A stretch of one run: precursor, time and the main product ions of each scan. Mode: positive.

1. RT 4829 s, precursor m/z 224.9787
"ProductMz","norm. int."
"123.0548","659"
"124.1453","443"
"137.0849","453"
"163.1166","612"
"165.0761","894"
"179.0081","10000"
"182.0048","542"
"184.0565","983"
"189.1462","808"
"197.0657","950"
"206.1888","469"
"207.1666","5674"
"208.1164","463"

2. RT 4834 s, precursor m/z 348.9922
"ProductMz","norm. int."
"195.1281","1036"
"218.0968","916"
"233.1844","1923"
"235.1147","838"
"243.2703","783"
"249.1339","1089"
"285.1543","714"
"288.2585","1117"
"289.1835","2800"
"291.1653","2216"
"306.2087","1647"
"307.1634","1124"
"320.2029","1160"
"321.2968","1030"
"327.0122","774"
"331.2940","10000"
"332.2282","2939"
"340.3574","964"

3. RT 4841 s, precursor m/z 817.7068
"ProductMz","norm. int."
"183.9964","10000"
"185.0022","2512"
"185.9804","894"
"799.8314","2208"

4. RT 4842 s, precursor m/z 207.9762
"ProductMz","norm. int."
"119.0365","1401"
"136.9436","739"
"151.1648","10000"
"166.1907","2123"
"172.0681","1114"
"173.0942","845"
"180.1987","1250"
"190.1996","8984"
"191.1269","2988"

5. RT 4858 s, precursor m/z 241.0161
"ProductMz","norm. int."
"86.1115","766"
"180.2097","710"
"181.1122","9731"
"182.0322","10000"
"183.1096","1615"
"199.1650","1515"
"199.9917","763"
"205.2132","725"
"206.1691","421"
"223.1991","6802"
"224.2254","1292"

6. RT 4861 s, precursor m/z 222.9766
"ProductMz","norm. int."
"97.0482","567"
"113.0308","764"
"123.0456","635"
"145.1138","598"
"147.0632","569"
"149.1879","1691"
"163.0679","2566"
"164.0224","440"
"167.1669","1444"
"177.2096","3203"
"180.1371","813"
"181.1377","2810"
"182.0514","7549"
"195.1313","1300"
"204.2252","826"
"205.1435","10000"
"206.1342","415"

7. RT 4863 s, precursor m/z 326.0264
"ProductMz","norm. int."
"180.1578","421"
"183.1381","448"
"241.1498","594"
"266.0972","10000"
"267.0341","4038"
"267.9748","1490"
"284.3285","558"
"307.3582","982"
"308.2797","3350"
"309.1523","2019"

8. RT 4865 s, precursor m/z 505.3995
"ProductMz","norm. int."
"195.2025","470"
"221.0048","503"
"343.3144","598"
"385.2431","636"
"417.3703","783"
"423.3811","483"
"430.2114","540"
"443.4725","766"
"445.1875","2489"
"447.3042","2583"
"448.2309","854"
"459.9695","1006"
"463.3004","536"
"469.7847","1139"
"487.5695","10000"
"488.5111","2678"
"489.2967","804"
"497.0584","1224"

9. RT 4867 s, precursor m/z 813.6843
"ProductMz","norm. int."
"184.0224","10000"
"753.8267","600"
"754.7908","471"
"795.8158","2340"

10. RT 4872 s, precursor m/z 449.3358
"ProductMz","norm. int."
"85.1135","1981"
"99.1134","1818"
"141.0405","4304"
"142.0960","4031"
"143.1451","1096"
"149.0722","746"
"290.2871","4919"
"291.2644","3855"
"295.2400","767"
"308.1898","2207"
"309.2771","1761"
"376.3064","942"
"389.2073","1989"
"390.1765","1489"
"391.3395","4272"
"405.4418","1476"
"431.4257","10000"
"432.3497","2791"

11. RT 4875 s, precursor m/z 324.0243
"ProductMz","norm. int."
"179.0828","577"
"180.0526","2260"
"198.2177","854"
"210.1835","1589"
"218.2328","587"
"250.1803","529"
"264.1557","10000"
"265.0699","5947"
"266.0599","2118"
"276.2454","782"
"279.2287","630"
"281.3230","755"
"282.2192","754"
"290.3400","736"
"296.3057","1083"
"305.3557","3494"
"306.3147","5693"
"307.3129","1777"

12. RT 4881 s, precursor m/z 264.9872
"ProductMz","norm. int."
"207.0031","406"
"221.9929","1062"
"222.9770","10000"
"223.9782","6826"
"224.9790","2952"
"264.9868","7021"

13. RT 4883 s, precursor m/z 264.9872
"ProductMz","norm. int."
"123.0947","787"
"125.0183","439"
"132.0847","10000"
"133.0744","6411"
"139.0859","557"
"167.0374","533"
"168.1307","450"
"181.0388","1158"
"204.2183","905"
"205.1515","1229"
"206.0766","933"
"207.1186","1174"
"219.2034","1375"
"222.1281","614"
"229.2108","878"
"237.2173","713"
"246.2490","1085"
"247.2828","8774"

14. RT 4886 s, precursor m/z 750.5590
"ProductMz","norm. int."
"184.0895","9258"
"185.0233","1595"
"361.4100","3140"
"364.3403","8350"
"366.2187","1208"
"387.3802","3591"
"390.3925","7505"
"392.3865","1951"
"621.5443","1708"
"626.7625","10000"
"665.2799","1659"
"690.6899","1410"
"692.4529","2371"
"707.6649","1729"
"731.7747","1503"
"732.7271","4805"
"733.6878","1331"
"741.8266","1663"

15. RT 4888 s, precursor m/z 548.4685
"ProductMz","norm. int."
"305.2279","1517"
"306.2073","1671"
"418.4453","1072"
"471.4257","1426"
"474.9322","1426"
"475.5592","7573"
"486.6519","1067"
"488.3198","2118"
"489.3955","4756"
"490.3776","3718"
"491.5028","1030"
"504.6765","972"
"512.4700","877"
"513.4813","941"
"530.5114","7817"
"531.5172","10000"
"539.4694","1835"
"540.2333","3035"

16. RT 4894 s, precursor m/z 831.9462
"ProductMz","norm. int."
"830.5478","51"
"830.6191","62"
"830.7778","57"
"830.9411","10000"
"831.2016","74"
"831.2695","92"
"831.3456","76"
"831.4161","78"
"831.4892","78"
"831.5605","74"
"831.6332","71"
"831.7012","64"
"831.9438","6909"

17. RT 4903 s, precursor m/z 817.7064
"ProductMz","norm. int."
"183.9790","10000"
"184.9797","2483"
"186.0539","920"
"757.7941","622"
"758.6712","522"
"799.7454","3616"

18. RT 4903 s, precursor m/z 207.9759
"ProductMz","norm. int."
"99.9582","58"
"99.9601","58"
"147.9613","67"
"148.1121","137"
"155.8610","77"
"166.0863","293"
"166.1575","163"
"190.1225","245"
"190.1588","225"
"207.9760","10000"

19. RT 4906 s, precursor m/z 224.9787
"ProductMz","norm. int."
"111.0126","486"
"114.9431","436"
"123.0257","1064"
"146.9965","446"
"149.0910","1145"
"151.1216","636"
"155.0729","810"
"164.9574","406"
"166.9326","1299"
"168.1558","1140"
"178.9634","10000"
"183.1179","1696"
"184.0637","3359"
"189.1887","760"
"206.1168","1282"
"207.1830","7861"
"208.0959","1515"

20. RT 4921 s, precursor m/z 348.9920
"ProductMz","norm. int."
"112.0760","9231"
"123.1174","7585"
"126.1046","5623"
"137.0965","7245"
"142.9970","5999"
"222.9763","10000"
"342.2838","5862"

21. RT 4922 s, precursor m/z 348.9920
"ProductMz","norm. int."
"86.1085","969"
"123.1157","1917"
"133.0994","1605"
"177.1494","1558"
"191.0794","1877"
"193.1004","609"
"221.2064","797"
"232.2372","606"
"249.7506","623"
"263.9639","767"
"285.2486","827"
"289.1954","3093"
"290.0624","1283"
"291.1826","1600"
"305.2079","1403"
"307.2725","1492"
"308.0837","898"
"331.2780","10000"

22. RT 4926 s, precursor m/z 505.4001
"ProductMz","norm. int."
"315.2659","630"
"331.0765","698"
"345.2697","773"
"377.2089","1136"
"417.3682","669"
"420.0655","1198"
"443.5431","762"
"445.3807","2527"
"446.3039","829"
"447.2370","2722"
"448.3641","861"
"462.1316","625"
"463.3739","636"
"464.0089","696"
"470.4219","973"
"487.4260","10000"
"488.3222","4077"
"489.2676","1553"

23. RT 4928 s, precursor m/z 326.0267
"ProductMz","norm. int."
"254.2115","479"
"266.0216","10000"
"266.9744","5732"
"268.2423","437"
"269.2068","455"
"281.2546","429"
"284.0270","419"
"307.1762","1752"
"308.2043","4592"
"309.2564","626"

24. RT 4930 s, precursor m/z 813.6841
"ProductMz","norm. int."
"183.9953","10000"
"728.6589","409"
"753.5627","580"
"754.6855","897"
"795.7224","2827"
"796.7858","427"

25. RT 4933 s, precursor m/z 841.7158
"ProductMz","norm. int."
"183.9668","10000"
"717.7715","413"
"756.5533","1721"
"781.7354","1243"
"782.7143","4041"
"783.6478","1411"
"823.8257","2917"
"824.8906","419"
"832.6941","423"
"841.7225","3875"

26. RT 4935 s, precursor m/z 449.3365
"ProductMz","norm. int."
"100.0999","1604"
"141.1336","3625"
"142.1376","2401"
"143.0278","921"
"149.9389","986"
"207.0573","792"
"289.1922","1349"
"290.2214","3030"
"291.2098","5474"
"308.2928","734"
"309.2093","1667"
"389.1490","4736"
"391.2015","3757"
"392.1763","1039"
"406.1183","779"
"413.3570","762"
"431.3859","10000"
"433.2866","925"

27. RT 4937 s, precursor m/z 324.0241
"ProductMz","norm. int."
"168.1188","679"
"169.0426","724"
"179.1629","1249"
"180.0958","1819"
"181.1447","1097"
"197.0998","746"
"219.0124","601"
"238.1611","787"
"264.1503","9517"
"265.0401","8130"
"266.0920","2035"
"267.0540","677"
"277.3282","814"
"280.2123","652"
"282.2799","928"
"305.3620","1691"
"306.2531","10000"
"307.2970","1876"

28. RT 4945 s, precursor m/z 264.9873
"ProductMz","norm. int."
"221.9928","1003"
"222.9770","10000"
"223.9782","6997"
"224.9789","2876"
"264.9869","6968"

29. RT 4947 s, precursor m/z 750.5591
"ProductMz","norm. int."
"146.9821","561"
"184.0733","10000"
"185.0765","2029"
"186.0780","1222"
"387.2924","484"
"528.9833","420"
"626.5853","1096"

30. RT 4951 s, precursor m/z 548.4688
"ProductMz","norm. int."
"295.3138","1042"
"305.1932","1941"
"306.2667","2026"
"418.4038","1028"
"463.3398","1359"
"464.2527","1169"
"471.4877","1986"
"474.8487","1876"
"486.3167","1044"
"488.3961","2629"
"489.3882","3054"
"490.5468","4438"
"513.3134","1046"
"521.4766","1560"
"530.5507","10000"
"531.5150","9199"
"539.9601","5112"
"541.0718","1390"

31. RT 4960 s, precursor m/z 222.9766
"ProductMz","norm. int."
"106.1352","613"
"110.9688","508"
"123.1126","644"
"135.1275","958"
"149.1092","1399"
"153.0121","669"
"162.9996","4106"
"166.0677","693"
"167.1464","903"
"177.0337","3667"
"179.1028","884"
"181.1614","3242"
"181.9985","6436"
"187.2346","1166"
"188.0655","1205"
"203.9791","524"
"205.1724","10000"
"205.9996","2256"

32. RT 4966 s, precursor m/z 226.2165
"ProductMz","norm. int."
"72.0540","3196"
"94.0968","586"
"140.1495","645"
"141.1320","2490"
"166.1166","9053"
"167.1638","4153"
"169.1489","799"
"170.1919","678"
"180.2157","985"
"181.1100","3835"
"183.1118","573"
"184.1447","1566"
"184.9160","1359"
"190.0874","549"
"191.2090","619"
"198.2359","576"
"208.1703","10000"
"209.1450","1970"

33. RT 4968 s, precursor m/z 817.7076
"ProductMz","norm. int."
"183.9894","10000"
"184.9822","2600"
"185.9844","1205"
"686.5163","419"
"758.5766","652"
"799.6834","3101"

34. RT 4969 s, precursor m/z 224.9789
"ProductMz","norm. int."
"98.1336","589"
"105.0401","748"
"111.1319","867"
"137.0807","479"
"140.0958","544"
"150.0424","724"
"151.9397","731"
"161.1773","707"
"164.9973","1172"
"167.1209","1251"
"168.1376","484"
"179.0345","10000"
"183.1862","1200"
"183.9976","3479"
"189.1624","750"
"197.1260","3557"
"207.1837","8784"
"208.1221","1096"

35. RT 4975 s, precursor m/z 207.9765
"ProductMz","norm. int."
"148.1127","109"
"151.1229","125"
"166.0864","227"
"166.1580","127"
"190.1219","155"
"190.1601","191"
"197.0271","108"
"207.9762","10000"

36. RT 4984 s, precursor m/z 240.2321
"ProductMz","norm. int."
"86.1006","1277"
"140.0939","444"
"154.1294","844"
"179.1537","585"
"179.9516","3567"
"181.0404","10000"
"181.9265","6689"
"182.9286","666"
"198.1353","1252"
"211.9584","442"
"222.1409","3628"
"223.1909","2649"

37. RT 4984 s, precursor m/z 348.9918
"ProductMz","norm. int."
"109.1018","9675"
"112.0752","10000"
"124.0622","6479"
"138.0013","8336"
"154.1231","7908"
"156.0711","6483"
"330.2741","7381"

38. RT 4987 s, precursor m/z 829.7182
"ProductMz","norm. int."
"184.0013","10000"
"551.6672","413"
"573.6590","1062"
"688.8058","758"
"755.7773","405"
"769.1681","481"
"770.2404","984"
"811.8693","3994"

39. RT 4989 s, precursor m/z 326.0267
"ProductMz","norm. int."
"179.1916","464"
"253.2554","447"
"265.9817","10000"
"266.9895","5122"
"268.1798","1664"
"308.3461","3806"
"309.3136","1350"

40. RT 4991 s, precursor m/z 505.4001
"ProductMz","norm. int."
"199.2081","518"
"327.3942","464"
"371.2928","426"
"398.0709","531"
"411.3944","509"
"420.1649","747"
"443.3127","549"
"445.2954","1434"
"446.3300","1035"
"447.3741","1925"
"448.3425","548"
"460.5035","450"
"461.4608","823"
"464.5136","514"
"487.4715","10000"
"488.4016","2393"
"496.7377","1715"
"497.4301","757"

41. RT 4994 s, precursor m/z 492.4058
"ProductMz","norm. int."
"270.2021","2173"
"307.2023","1003"
"394.8845","1022"
"404.4119","792"
"407.1281","1555"
"415.1723","822"
"430.3450","1024"
"432.2074","2927"
"433.3818","3779"
"434.2838","3428"
"435.1809","1087"
"446.4359","1002"
"447.4330","9014"
"448.2178","1086"
"451.1225","981"
"474.2962","10000"
"475.4102","4478"
"483.8611","935"

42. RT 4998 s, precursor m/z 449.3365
"ProductMz","norm. int."
"100.1027","909"
"141.0228","5425"
"142.1209","4143"
"143.1876","1423"
"289.1228","3174"
"290.2378","5879"
"291.2459","5283"
"308.2362","2009"
"309.2508","3142"
"335.3185","916"
"387.3134","1171"
"389.3058","3887"
"391.3019","6323"
"406.3457","814"
"413.4189","1191"
"431.4501","10000"
"432.3673","2399"
"433.3306","1344"

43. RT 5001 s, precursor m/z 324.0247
"ProductMz","norm. int."
"178.1086","1791"
"180.0698","1615"
"181.1411","959"
"209.0667","662"
"210.1537","726"
"226.0600","699"
"236.1962","604"
"240.0560","662"
"263.3005","1631"
"264.0434","10000"
"265.0562","8115"
"266.1300","3911"
"268.2162","684"
"278.0657","893"
"282.2372","2379"
"289.2749","638"
"306.3785","8140"
"307.2714","3848"

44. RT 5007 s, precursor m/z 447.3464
"ProductMz","norm. int."
"85.0493","2103"
"99.0511","1549"
"141.0696","7334"
"148.9337","718"
"289.1251","10000"
"307.1875","3643"
"429.3353","482"

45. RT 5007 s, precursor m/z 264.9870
"ProductMz","norm. int."
"221.9930","954"
"222.9770","10000"
"223.9782","6934"
"224.9790","2947"
"264.9869","7012"

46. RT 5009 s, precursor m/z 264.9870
"ProductMz","norm. int."
"111.1112","1107"
"132.0994","7373"
"133.1453","8379"
"134.1499","857"
"134.9830","488"
"137.1563","464"
"139.1530","413"
"177.1156","632"
"179.2175","723"
"181.1407","1141"
"191.0996","811"
"201.2207","722"
"205.1064","1122"
"207.0827","959"
"221.1356","731"
"247.2105","10000"
"248.1709","412"

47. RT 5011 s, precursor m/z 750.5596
"ProductMz","norm. int."
"183.9879","4661"
"361.3334","1439"
"364.2879","5225"
"365.0447","1097"
"387.3137","6089"
"390.3762","7661"
"585.8747","2091"
"609.5864","1366"
"626.7802","10000"
"627.7618","1768"
"663.5784","994"
"665.8382","2118"
"690.5499","1805"
"692.7871","1035"
"707.6938","1829"
"718.5388","1000"
"732.6593","7124"
"733.6076","1353"

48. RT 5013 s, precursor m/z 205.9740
"ProductMz","norm. int."
"119.1193","124"
"130.0348","165"
"144.1854","128"
"151.8919","153"
"205.9740","10000"

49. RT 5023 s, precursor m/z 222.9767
"ProductMz","norm. int."
"113.0799","519"
"126.0790","422"
"134.9335","430"
"139.0836","984"
"153.0687","1041"
"161.1719","526"
"177.0953","2264"
"178.9417","696"
"182.0630","4517"
"204.1067","534"
"205.1042","10000"
"205.7880","1006"
"207.0597","593"

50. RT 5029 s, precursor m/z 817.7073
"ProductMz","norm. int."
"124.9997","834"
"184.0733","10000"
"185.0769","1621"
"186.0774","561"

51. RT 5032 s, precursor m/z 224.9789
"ProductMz","norm. int."
"123.1194","887"
"124.0788","503"
"127.0808","778"
"137.1310","983"
"142.8477","698"
"151.0703","441"
"165.2049","2285"
"179.0823","10000"
"182.2235","503"
"183.2031","797"
"183.9545","2279"
"197.0519","1208"
"206.2626","547"
"207.1458","9106"
"207.9550","853"

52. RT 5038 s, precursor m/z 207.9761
"ProductMz","norm. int."
"96.0901","75"
"115.1351","74"
"148.1126","151"
"166.0866","291"
"166.1244","118"
"190.1235","127"
"190.1574","140"
"207.9763","10000"

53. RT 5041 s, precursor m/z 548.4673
"ProductMz","norm. int."
"251.2742","599"
"285.3037","644"
"305.2372","806"
"306.2404","611"
"367.0313","710"
"378.3637","637"
"419.3631","768"
"475.4544","10000"
"477.4810","723"
"485.5900","759"
"486.5784","800"
"488.2746","2639"
"489.2980","2986"
"490.3498","1196"
"502.9379","841"
"530.5557","5034"
"531.5398","5605"
"540.2491","2805"

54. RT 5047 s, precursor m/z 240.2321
"ProductMz","norm. int."
"100.1252","1478"
"124.0579","703"
"140.1050","462"
"166.2160","667"
"167.1827","837"
"168.1425","681"
"169.0950","794"
"179.1182","2517"
"180.0490","7578"
"181.0524","10000"
"181.9807","9375"
"194.2327","1207"
"196.0816","867"
"198.1999","1482"
"199.0837","1182"
"200.0884","464"
"222.2833","9087"
"223.1644","3721"

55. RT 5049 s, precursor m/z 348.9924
"ProductMz","norm. int."
"163.2001","708"
"195.1281","1401"
"220.1760","587"
"233.1537","2151"
"235.0468","822"
"247.1409","1105"
"249.2993","1241"
"264.0963","807"
"265.1982","746"
"279.2193","905"
"289.1428","2612"
"290.1913","630"
"291.1405","2737"
"305.2059","672"
"307.3052","1209"
"313.3446","868"
"321.3557","648"
"331.2501","10000"

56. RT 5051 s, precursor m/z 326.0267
"ProductMz","norm. int."
"223.9782","503"
"224.9790","3225"
"266.0055","4104"
"266.9894","10000"

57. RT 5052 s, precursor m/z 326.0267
"ProductMz","norm. int."
"139.1582","428"
"265.1433","499"
"265.9838","10000"
"267.0818","4285"
"268.0406","587"
"284.2808","403"
"307.3307","1425"
"308.2499","3474"
"309.2185","1721"

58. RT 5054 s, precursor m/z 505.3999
"ProductMz","norm. int."
"277.2444","446"
"333.3893","485"
"373.4532","501"
"417.2242","536"
"420.2023","839"
"421.2143","482"
"443.4587","540"
"445.2992","2490"
"447.1452","1487"
"456.0252","526"
"469.5222","625"
"470.3418","400"
"487.4116","10000"
"488.3535","2251"
"496.8974","2118"

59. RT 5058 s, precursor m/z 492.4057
"ProductMz","norm. int."
"361.3320","557"
"379.3491","605"
"392.8401","1194"
"398.4064","826"
"411.1624","830"
"419.5154","651"
"431.8881","1008"
"432.7811","1998"
"434.3553","3730"
"445.4438","840"
"447.4801","10000"
"451.1784","777"
"457.4791","2445"
"472.3521","808"
"474.5076","9336"
"475.4709","4172"
"483.3701","2179"
"484.2263","3982"

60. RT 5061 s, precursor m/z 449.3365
"ProductMz","norm. int."
"85.1191","1549"
"99.1142","1946"
"141.1269","5195"
"142.0608","4390"
"143.1078","1238"
"289.0475","2463"
"290.1638","4023"
"291.2676","5024"
"308.2237","1595"
"309.2856","2515"
"389.2775","3584"
"390.1353","1367"
"391.2543","4871"
"407.4158","1251"
"421.6555","1096"
"431.3463","10000"
"432.3198","2249"
"433.1447","2356"

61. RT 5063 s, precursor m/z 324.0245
"ProductMz","norm. int."
"222.9767","1847"
"264.0031","4448"
"264.9872","10000"

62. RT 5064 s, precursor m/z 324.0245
"ProductMz","norm. int."
"123.0556","418"
"141.9849","408"
"154.0772","549"
"179.0819","797"
"179.9488","1725"
"248.1270","460"
"250.2383","526"
"251.1676","435"
"263.8592","10000"
"265.0220","6543"
"266.0215","1790"
"279.1938","843"
"281.0249","695"
"282.1306","1600"
"306.3252","4297"
"307.2166","2035"

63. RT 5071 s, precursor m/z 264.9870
"ProductMz","norm. int."
"221.9928","889"
"222.9769","10000"
"223.9781","6865"
"224.9789","2896"
"264.9870","6978"

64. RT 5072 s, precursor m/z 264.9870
"ProductMz","norm. int."
"132.1480","7344"
"133.1071","7217"
"151.1976","507"
"162.0938","435"
"177.1651","544"
"181.1554","1082"
"187.2406","415"
"205.2364","1448"
"207.1687","1991"
"221.1757","670"
"222.1031","756"
"223.2310","1184"
"228.2010","403"
"229.2142","1973"
"237.2390","646"
"247.1886","10000"
"247.9236","1324"

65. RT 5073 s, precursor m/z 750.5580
"ProductMz","norm. int."
"184.0735","10000"
"185.0771","2644"
"186.0775","954"
"199.0136","407"
"207.9612","450"
"223.9562","445"
"252.8786","410"
"326.3076","463"
"626.5836","1136"
"646.9235","463"
"746.2333","450"

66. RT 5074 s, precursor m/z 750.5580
"ProductMz","norm. int."
"175.1720","1228"
"183.9862","4709"
"361.4187","1046"
"364.1855","1547"
"386.3369","1120"
"387.2719","3401"
"390.3370","3997"
"479.5635","1066"
"507.6514","1112"
"609.7222","866"
"626.6682","10000"
"627.6902","1016"
"665.3962","803"
"690.6245","932"
"692.7142","1096"
"704.7917","875"
"732.6473","3494"
"733.6102","1157"

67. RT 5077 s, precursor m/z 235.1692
"ProductMz","norm. int."
"118.0265","10000"
"193.1190","1260"
"207.1705","620"
"217.1818","1414"

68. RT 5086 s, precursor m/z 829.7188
"ProductMz","norm. int."
"184.0463","10000"
"551.1486","553"
"573.5114","1055"
"688.8992","547"
"769.7097","905"
"770.6474","804"
"771.7009","722"
"793.9630","406"
"811.8488","3176"
"812.6662","722"
"813.4796","422"

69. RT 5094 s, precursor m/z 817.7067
"ProductMz","norm. int."
"184.0190","10000"
"185.0240","1995"
"186.1126","471"
"757.8195","421"
"758.8624","659"
"799.8019","2983"
"800.8116","430"

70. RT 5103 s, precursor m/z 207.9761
"ProductMz","norm. int."
"166.0866","197"
"190.1593","155"
"207.9762","10000"

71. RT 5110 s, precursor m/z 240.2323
"ProductMz","norm. int."
"86.1220","2163"
"108.0400","550"
"134.1192","536"
"167.1399","560"
"180.1416","6040"
"181.0092","10000"
"181.9553","8276"
"183.8736","456"
"196.1671","645"
"198.1895","682"
"199.1621","1785"
"199.8042","407"
"204.1651","452"
"222.2776","4617"
"223.2240","2059"

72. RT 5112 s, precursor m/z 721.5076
"ProductMz","norm. int."
"184.0147","10000"
"280.3287","1155"
"417.2632","1064"
"529.5000","1114"
"563.3849","1157"
"571.3173","1503"
"603.5287","1147"
"636.1949","1511"
"637.0665","1268"
"639.5791","1478"
"659.5581","1024"
"661.4989","5595"
"662.3645","1295"
"663.4617","3347"
"677.2630","1294"
"702.8204","4234"
"703.7426","7800"
"704.9493","1454"

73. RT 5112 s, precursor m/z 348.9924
"ProductMz","norm. int."
"92.0930","3771"
"239.2471","4157"
"288.9825","10000"

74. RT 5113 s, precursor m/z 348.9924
"ProductMz","norm. int."
"95.0442","499"
"151.1002","612"
"165.1462","903"
"177.1575","724"
"195.1542","2219"
"197.1719","837"
"223.1411","1591"
"231.1306","982"
"256.2350","620"
"289.0879","1119"
"289.9240","2223"
"291.1784","1315"
"293.3105","1071"
"305.2878","2051"
"306.1226","861"
"307.1680","2338"
"331.2745","10000"
"332.3708","1240"

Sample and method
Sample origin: Homo sapiens
Mass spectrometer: LTQ Orbitrap Velos
Method: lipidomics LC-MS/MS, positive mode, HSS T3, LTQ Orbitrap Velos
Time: 48 h
Material: primary lung fibroblasts
Treatment: mock infection (no virus)
Dataset: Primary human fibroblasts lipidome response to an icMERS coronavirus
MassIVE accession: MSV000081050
